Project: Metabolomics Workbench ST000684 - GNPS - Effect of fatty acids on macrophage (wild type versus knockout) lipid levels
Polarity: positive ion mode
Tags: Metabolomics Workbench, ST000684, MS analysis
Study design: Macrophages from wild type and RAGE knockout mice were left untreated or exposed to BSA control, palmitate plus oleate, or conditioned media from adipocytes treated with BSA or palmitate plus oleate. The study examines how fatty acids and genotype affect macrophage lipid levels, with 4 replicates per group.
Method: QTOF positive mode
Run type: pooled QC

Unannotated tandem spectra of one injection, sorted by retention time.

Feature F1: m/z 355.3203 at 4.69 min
{303.3104, 9%},
{321.3088, 12%},
{321.3249, 5%},
{337.3073, 11%},
{338.3415, 100%},
{355.3245, 4%}

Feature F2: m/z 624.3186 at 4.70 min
{280.1201, 2%},
{337.1881, 2%},
{455.1285, 3%},
{456.1318, 4%},
{510.1870, 2%},
{511.1930, 12%},
{512.1912, 20%},
{567.2550, 5%},
{568.2534, 17%},
{624.3206, 100%}

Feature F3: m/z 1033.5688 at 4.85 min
{413.2632, 53%},
{643.2886, 70%},
{1033.5704, 100%}

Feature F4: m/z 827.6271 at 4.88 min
{184.0723, 3%},
{256.2633, 2%},
{361.2722, 1%},
{387.2885, 2%},
{644.5598, 11%},
{768.5510, 13%},
{809.5867, 4%},
{827.6243, 100%}

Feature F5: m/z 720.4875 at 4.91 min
{184.0720, 30%},
{301.1348, 15%},
{313.1484, 28%},
{362.2466, 26%},
{391.2883, 30%},
{441.3018, 34%},
{442.3020, 53%},
{535.4727, 100%},
{616.1674, 20%},
{621.3263, 15%}

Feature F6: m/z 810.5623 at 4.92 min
{184.0728, 36%},
{401.2487, 4%},
{621.4850, 27%},
{625.5058, 6%},
{651.5344, 19%},
{669.5496, 42%},
{751.4988, 4%},
{752.5024, 6%},
{752.5333, 21%},
{792.5875, 100%}

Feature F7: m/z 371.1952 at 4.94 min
{59.0626, 79%},
{129.0542, 27%},
{147.0648, 6%},
{241.1812, 14%},
{259.1908, 22%},
{268.9795, 21%},
{353.3341, 10%},
{354.3351, 22%},
{354.3655, 22%},
{371.1964, 100%}

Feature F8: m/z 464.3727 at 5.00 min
{74.0977, 26%},
{171.1363, 5%},
{419.3104, 3%},
{423.3254, 16%},
{429.3707, 3%},
{446.3700, 4%},
{446.4097, 4%},
{447.3195, 2%},
{447.3958, 2%},
{464.3771, 100%}

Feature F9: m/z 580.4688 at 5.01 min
{59.0628, 4%},
{104.1082, 2%},
{184.0747, 1%},
{263.2353, 1%},
{301.1412, 26%},
{302.1449, 27%},
{413.2907, 1%},
{413.3096, 4%},
{578.6278, 1%},
{580.4685, 100%}

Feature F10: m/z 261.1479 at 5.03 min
{98.9748, 100%},
{140.0015, 80%},
{141.0043, 72%},
{158.9981, 81%},
{159.0295, 36%},
{160.0026, 94%},
{166.9371, 28%},
{184.1062, 39%},
{208.1637, 31%},
{244.1571, 100%}

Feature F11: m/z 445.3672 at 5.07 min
{59.0600, 46%},
{81.0669, 15%},
{97.1046, 32%},
{121.0976, 12%},
{139.0773, 38%},
{186.1232, 7%},
{307.2933, 47%},
{427.3386, 100%},
{428.3750, 28%},
{428.3911, 89%}

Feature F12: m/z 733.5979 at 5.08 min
{184.0740, 26%},
{301.1416, 10%},
{455.3159, 34%},
{548.4735, 24%},
{592.4785, 4%},
{616.1821, 15%},
{674.2425, 3%},
{675.5402, 100%},
{700.4816, 4%}
